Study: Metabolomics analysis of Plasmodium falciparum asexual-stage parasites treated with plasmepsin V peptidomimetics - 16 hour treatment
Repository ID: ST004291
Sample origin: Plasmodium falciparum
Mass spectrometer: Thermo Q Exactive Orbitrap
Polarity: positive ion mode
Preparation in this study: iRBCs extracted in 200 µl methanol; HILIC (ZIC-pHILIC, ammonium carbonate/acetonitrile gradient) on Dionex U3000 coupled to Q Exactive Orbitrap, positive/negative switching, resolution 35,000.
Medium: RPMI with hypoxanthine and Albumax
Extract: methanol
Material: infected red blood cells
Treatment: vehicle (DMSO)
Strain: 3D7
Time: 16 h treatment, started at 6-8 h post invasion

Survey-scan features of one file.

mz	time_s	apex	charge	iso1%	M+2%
130.966	437	8.2e4	-	-	-
128.935	437	6.7e4	-	-	-
276.195	437	6.6e4	-	-	-
132.964	437	4.0e4	-	-	-
217.180	437	3.6e4	-	-	-
790.321	437	3.6e4	2	52	-
144.982	438	2.4e5	-	-	-
304.248	442	3.3e4	-	-	-
257.149	443	4.2e4	-	-	-
234.133	443	2.6e5	1	11	-
223.096	443	2.1e5	-	-	-
192.138	443	1.5e5	-	-	-
193.143	443	5.3e4	-	-	-
249.205	443	5.2e4	-	-	-
864.785	443	3.5e4	-	-	-
327.007	444	6.4e4	-	-	-
207.124	446	5.0e4	-	-	-
128.936	446	4.3e4	-	-	-
231.185	447	4.8e4	-	-	-
135.101	450	3.4e4	-	-	-
128.970	450	3.4e4	-	-	-
114.091	451	1.4e5	-	-	-
165.113	451	7.6e4	-	-	-
123.055	451	6.6e4	-	-	-
256.165	451	5.0e4	-	-	-
212.149	451	4.8e4	-	-	-
215.126	451	3.8e4	-	-	-
239.138	452	2.0e5	-	-	-
143.118	452	1.0e5	-	-	-
261.120	452	7.6e4	-	-	-
568.334	452	6.7e4	-	-	-
211.133	452	6.5e4	-	-	-
138.091	452	5.9e4	-	-	-
469.338	452	4.7e4	-	-	-
230.139	452	4.4e4	-	-	-
163.133	452	4.3e4	-	-	-
538.384	452	3.8e4	-	-	-
167.107	452	3.8e4	-	-	-
313.176	452	3.6e4	-	-	-
400.341	453	3.1e5	1	28	-
546.353	453	1.7e5	1	30	-
522.355	453	1.4e5	-	-	-
388.253	453	1.1e5	-	-	-
216.159	453	6.0e4	-	-	-
518.321	455	3.2e5	-	-	-
315.133	455	2.7e5	-	-	-
100.109	456	2.7e5	-	-	-
807.453	456	2.6e5	-	-	-
173.079	457	2.5e5	-	-	-
169.876	457	2.5e5	-	-	-
412.795	459	2.3e5	-	-	-
166.050	460	3.2e5	-	-	-
302.305	460	2.2e5	-	-	-
239.139	460	2.0e5	-	-	-
760.582	460	2.0e5	-	-	-
817.706	460	1.8e5	-	-	-
690.912	460	1.3e5	-	-	-
481.682	461	1.8e5	-	-	-
332.330	461	1.6e5	1	20	-
300.204	461	9.7e4	-	-	-
281.105	462	1.2e5	-	-	-
758.566	462	1.1e5	-	-	-
809.647	462	1.0e5	-	-	-
452.358	462	8.9e4	-	-	-
841.710	462	8.5e4	-	-	-
782.565	462	1.0e5	-	-	-
761.584	462	8.4e4	-	-	-
304.300	462	7.8e4	-	-	-
146.980	463	1.6e5	-	-	-
195.065	463	6.2e4	-	-	-
937.772	464	7.9e4	-	-	-
527.885	464	6.5e4	-	-	-
759.570	464	6.0e4	-	-	-
788.609	464	5.5e4	-	-	-
486.867	465	3.1e5	-	-	-
130.966	465	7.2e4	-	-	-
128.963	465	6.9e4	-	-	-
668.928	465	5.5e4	-	-	-
648.627	465	4.2e4	-	-	-
276.914	465	3.9e4	-	-	-
400.243	466	1.0e5	-	-	-
537.873	466	8.4e4	-	-	-
801.681	466	7.3e4	-	-	-
495.882	466	7.3e4	-	-	-
506.873	466	5.7e4	-	-	-
228.083	466	4.6e4	-	-	-
244.154	466	4.5e4	-	-	-
199.169	466	4.4e4	-	-	-
163.133	466	3.6e4	-	-	-
170.950	466	3.5e4	-	-	-
216.086	466	3.5e4	-	-	-
172.116	466	3.4e4	-	-	-
621.855	467	1.7e5	-	-	-
256.059	467	7.4e4	-	-	-
340.338	467	7.3e4	-	-	-
128.971	467	6.6e4	-	-	-
327.008	467	5.6e4	-	-	-
885.794	467	5.5e4	-	-	-
549.868	467	5.2e4	-	-	-
539.846	467	5.2e4	-	-	-
188.032	467	4.8e4	-	-	-
842.722	467	4.4e4	-	-	-
528.889	467	4.3e4	-	-	-
453.464	467	3.6e4	-	-	-
208.938	468	1.1e5	-	-	-
759.319	468	6.1e4	-	-	-
124.039	468	4.7e4	-	-	-
233.059	469	9.2e4	-	-	-
218.046	469	5.9e4	-	-	-
1158.719	469	5.7e4	-	-	-
250.188	469	5.4e4	-	-	-
185.042	469	4.7e4	-	-	-
295.165	469	4.5e4	-	-	-
269.160	469	3.5e4	-	-	-
223.096	470	1.9e5	-	-	-
152.070	470	1.7e5	-	-	-
238.107	470	1.1e5	-	-	-
251.164	470	1.0e5	-	-	-
455.160	470	9.6e4	-	-	-
530.828	470	8.6e4	-	-	-
559.855	470	7.3e4	-	-	-
1063.747	470	5.7e4	-	-	-
1242.698	470	5.1e4	-	-	-
132.964	470	4.6e4	-	-	-
382.903	470	4.0e4	-	-	-
257.056	471	1.5e5	-	-	-
1178.729	471	8.6e4	1	24	-
134.060	471	8.6e4	-	-	-
217.064	471	8.0e4	-	-	-
698.790	471	6.8e4	-	-	-
720.773	471	4.1e4	-	-	-
134.081	471	4.0e4	-	-	-
1116.733	471	3.9e4	-	-	-
497.307	471	3.9e4	-	-	-
176.128	471	3.9e4	-	-	-
231.185	471	3.6e4	-	-	-
1074.736	472	6.7e4	-	-	-
633.848	472	6.5e4	-	-	-
581.836	472	6.2e4	-	-	-
508.846	473	1.6e5	-	-	-
382.178	473	1.2e5	-	-	-
636.792	473	6.8e4	-	-	-
329.005	473	6.2e4	-	-	-
706.340	473	4.7e4	-	-	-
276.195	474	6.0e4	-	-	-
927.283	474	5.7e4	2	67	-
552.810	475	1.9e5	-	-	-
676.809	475	1.1e5	-	-	-
128.968	475	8.7e4	-	-	-
128.943	475	6.3e4	-	-	-
744.399	475	6.0e4	-	-	-
1083.753	475	5.6e4	-	-	-
304.248	475	3.7e4	-	-	-
128.938	476	6.9e4	-	-	-
227.137	476	4.7e4	-	-	-
150.055	477	2.7e5	-	-	-
811.800	477	1.1e5	-	-	-
393.165	477	7.2e4	-	-	-
801.310	477	5.4e4	-	-	-
383.216	478	8.2e4	-	-	-
236.077	478	8.2e4	-	-	-
199.169	478	5.4e4	-	-	-
128.934	478	4.8e4	-	-	-
497.337	478	4.7e4	-	-	-
759.318	478	4.6e4	2	70	-
885.291	478	3.8e4	-	-	-
884.792	478	2.9e5	-	-	-
527.886	478	8.3e4	-	-	-
237.070	478	4.2e4	-	-	-
103.955	478	4.0e4	-	-	-
435.854	479	5.6e4	-	-	-
633.348	479	4.8e4	-	-	-
88.076	479	4.3e4	-	-	-
173.165	479	4.0e4	-	-	-
581.838	479	4.0e4	-	-	-
853.792	480	1.2e5	-	-	-
393.311	480	5.6e4	-	-	-
528.854	480	5.0e4	-	-	-
1011.265	480	4.4e4	-	-	-
272.233	480	4.4e4	-	-	-
296.051	480	4.3e4	-	-	-
779.832	480	4.1e4	-	-	-
194.067	481	2.3e5	-	-	-
738.810	481	1.7e5	-	-	-
946.792	481	1.3e5	-	-	-
145.097	481	5.4e4	-	-	-
132.964	481	4.9e4	-	-	-
177.091	481	4.8e4	-	-	-
499.827	481	3.5e4	-	-	-
623.828	481	3.3e4	-	-	-
103.050	482	7.4e4	-	-	-
363.147	482	5.5e4	-	-	-
717.330	482	5.0e4	2	123	-
297.921	482	4.9e4	-	-	-
497.856	482	4.1e4	-	-	-
778.828	483	2.6e5	-	-	-
643.837	483	1.2e5	-	-	-
361.139	483	1.0e5	-	-	-
895.784	483	7.1e4	-	-	-
780.804	483	4.8e4	-	-	-
236.075	483	4.5e4	-	-	-
748.329	483	4.3e4	-	-	-
703.570	483	4.3e4	-	-	-
590.855	484	1.0e5	-	-	-
227.152	484	5.7e4	-	-	-
864.783	484	5.3e4	-	-	-
832.312	484	5.2e4	-	-	-
379.147	484	4.2e4	-	-	-
398.884	485	7.2e4	-	-	-
212.086	485	5.7e4	-	-	-
811.660	485	4.2e4	-	-	-
124.087	485	4.2e4	-	-	-
102.055	485	4.0e4	-	-	-
177.054	485	3.9e4	-	-	-
442.900	486	2.4e5	-	-	-
129.957	486	1.5e5	-	-	-
193.142	486	4.6e4	-	-	-
720.773	486	3.8e4	-	-	-
227.130	486	3.7e4	-	-	-
144.982	487	3.0e5	-	-	-
100.112	487	7.4e4	-	-	-
466.843	487	6.9e4	-	-	-
539.847	487	5.6e4	-	-	-
843.801	487	4.8e4	-	-	-
447.848	487	4.6e4	-	-	-
782.773	487	4.2e4	-	-	-
424.863	488	2.6e5	-	-	-
486.836	488	1.5e5	-	-	-
244.081	488	8.3e4	-	-	-
319.903	488	5.2e4	-	-	-
915.793	489	1.0e5	-	-	-
1189.717	489	6.7e4	-	-	-
1116.736	489	6.3e4	-	-	-
675.337	490	5.1e4	-	-	-
1200.710	490	4.4e4	-	-	-
658.773	491	1.2e5	-	-	-
592.831	491	9.2e4	-	-	-
259.165	491	5.9e4	-	-	-
1011.267	491	4.7e4	-	-	-
100.112	492	8.3e4	-	-	-
1041.765	492	6.6e4	-	-	-
128.936	492	5.9e4	-	-	-
95.060	492	4.7e4	-	-	-
375.089	492	3.4e4	-	-	-
1052.757	493	1.7e5	-	-	-
161.096	493	1.1e5	-	-	-
466.842	493	1.1e5	-	-	-
235.921	493	8.2e4	-	-	-
130.065	493	7.2e4	-	-	-
162.039	493	6.4e4	-	-	-
128.943	493	6.2e4	-	-	-
128.963	493	6.2e4	-	-	-
801.812	493	5.9e4	-	-	-
251.164	494	6.7e4	-	-	-
188.091	494	6.1e4	-	-	-
843.301	494	6.0e4	2	68	-
664.346	494	4.3e4	-	-	-
927.285	494	4.3e4	2	98	-
146.060	495	1.1e5	-	-	-
264.142	495	7.3e4	-	-	-
232.034	495	6.7e4	-	-	-
948.768	495	6.0e4	-	-	-
178.053	495	6.0e4	-	-	-
144.080	496	1.8e5	-	-	-
831.810	496	1.6e5	-	-	-
114.055	496	1.5e5	-	-	-
118.065	496	1.5e5	-	-	-
112.087	496	1.0e5	-	-	-
170.060	496	9.2e4	-	-	-
393.863	496	8.2e4	-	-	-
612.836	496	7.9e4	-	-	-
250.187	496	6.0e4	-	-	-
969.776	496	5.8e4	-	-	-
791.791	496	5.3e4	-	-	-
373.231	496	4.9e4	-	-	-
702.407	496	4.2e4	-	-	-
592.799	496	6.8e4	-	-	-
1147.727	496	5.4e4	-	-	-
117.057	496	4.7e4	-	-	-
1231.708	496	4.2e4	-	-	-
227.138	496	3.5e4	-	-	-
269.126	497	1.6e5	-	-	-
862.811	497	1.5e5	-	-	-
601.846	497	1.1e5	-	-	-
1220.719	497	1.1e5	-	-	-
895.782	497	8.4e4	-	-	-
143.073	497	5.5e4	-	-	-
928.756	497	4.9e4	-	-	-
570.846	498	2.5e5	-	-	-
769.810	498	1.2e5	-	-	-
1262.709	498	5.6e4	-	-	-
1011.763	498	5.4e4	-	-	-
528.854	498	5.2e4	-	-	-
358.892	499	2.1e5	-	-	-
130.957	499	8.4e4	-	-	-
1178.728	499	7.9e4	-	-	-
1063.747	499	6.4e4	-	-	-
990.754	500	1.1e5	-	-	-
392.286	500	6.4e4	-	-	-
782.565	500	5.1e4	-	-	-
342.265	500	4.7e4	-	-	-
822.792	501	1.4e5	-	-	-
365.127	501	1.3e5	-	-	-
106.971	501	1.0e5	-	-	-
176.037	502	2.4e5	-	-	-
1030.776	502	1.3e5	-	-	-
1136.738	502	1.2e5	-	-	-
405.199	502	1.0e5	-	-	-
691.918	502	8.0e4	-	-	-
1114.755	502	8.0e4	-	-	-
114.091	502	7.5e4	-	-	-
314.280	502	4.7e4	-	-	-
404.206	502	4.4e4	-	-	-
486.835	503	1.5e5	-	-	-
579.864	503	1.3e5	-	-	-
186.123	503	8.4e4	-	-	-
218.110	503	6.3e4	-	-	-
611.866	503	5.6e4	-	-	-
517.865	503	5.6e4	-	-	-
249.205	503	4.6e4	-	-	-
183.077	503	4.4e4	-	-	-
633.346	503	4.3e4	-	-	-
759.820	503	3.9e4	-	-	-
180.065	504	2.3e5	-	-	-
276.180	504	1.3e5	-	-	-
236.922	504	5.0e4	-	-	-
413.858	505	1.3e5	-	-	-
727.818	505	1.3e5	-	-	-
300.204	505	1.2e5	-	-	-
497.855	505	4.5e4	-	-	-
243.103	505	4.0e4	-	-	-
158.154	506	5.9e4	-	-	-
128.962	506	5.7e4	-	-	-
148.039	506	5.0e4	-	-	-
499.827	506	4.5e4	-	-	-
670.438	506	3.9e4	-	-	-
1105.738	507	7.0e4	-	-	-
605.303	507	4.8e4	-	-	-
623.828	507	4.7e4	-	-	-
633.848	507	4.7e4	-	-	-
185.042	507	4.5e4	-	-	-
495.883	507	4.5e4	-	-	-
340.314	507	4.1e4	-	-	-
134.027	507	3.6e4	-	-	-
215.128	507	3.6e4	-	-	-
843.803	507	3.5e4	-	-	-
128.972	507	3.4e4	-	-	-
663.847	508	1.7e5	-	-	-
999.773	508	1.2e5	-	-	-
675.338	508	4.2e4	-	-	-
1032.086	508	3.8e4	-	-	-
592.833	509	1.1e5	-	-	-
305.124	509	6.0e4	-	-	-
298.922	509	3.7e4	-	-	-
341.885	510	6.3e4	-	-	-
363.243	510	4.7e4	-	-	-
761.584	510	4.7e4	-	-	-
605.801	510	4.2e4	-	-	-
152.070	510	3.9e4	-	-	-
790.320	510	3.8e4	-	-	-
302.117	511	1.2e5	-	-	-
466.842	511	8.0e4	-	-	-
398.884	511	6.7e4	-	-	-
160.133	511	4.1e4	-	-	-
294.206	511	4.1e4	-	-	-
497.306	511	3.5e4	-	-	-
885.292	512	4.7e4	-	-	-
387.247	512	4.0e4	-	-	-
1095.247	512	3.8e4	-	-	-
928.756	512	3.5e4	-	-	-
242.100	513	3.3e5	-	-	-
906.773	513	1.2e5	-	-	-
559.855	513	8.5e4	-	-	-
864.781	513	5.5e4	-	-	-
1273.702	513	4.0e4	-	-	-
1053.255	513	3.6e4	-	-	-
170.081	513	7.9e4	-	-	-
1242.700	513	5.0e4	-	-	-
245.095	513	4.7e4	-	-	-
1125.745	513	3.8e4	-	-	-
696.818	514	5.9e4	-	-	-
128.963	514	5.5e4	-	-	-
128.937	514	4.8e4	-	-	-
528.855	514	3.7e4	-	-	-
106.086	514	3.4e4	-	-	-
760.791	515	6.5e4	-	-	-
1158.721	515	4.8e4	-	-	-
874.304	515	4.6e4	-	-	-
212.084	515	4.1e4	-	-	-
367.143	515	4.0e4	-	-	-
623.827	515	3.8e4	-	-	-
169.949	517	4.7e4	-	-	-
581.836	517	4.7e4	-	-	-
969.275	517	4.6e4	-	-	-
843.301	517	4.3e4	2	108	-
780.801	518	6.2e4	-	-	-
128.963	519	5.7e4	-	-	-
1189.720	519	4.5e4	-	-	-
453.448	519	4.1e4	-	-	-
235.689	519	4.1e4	-	-	-
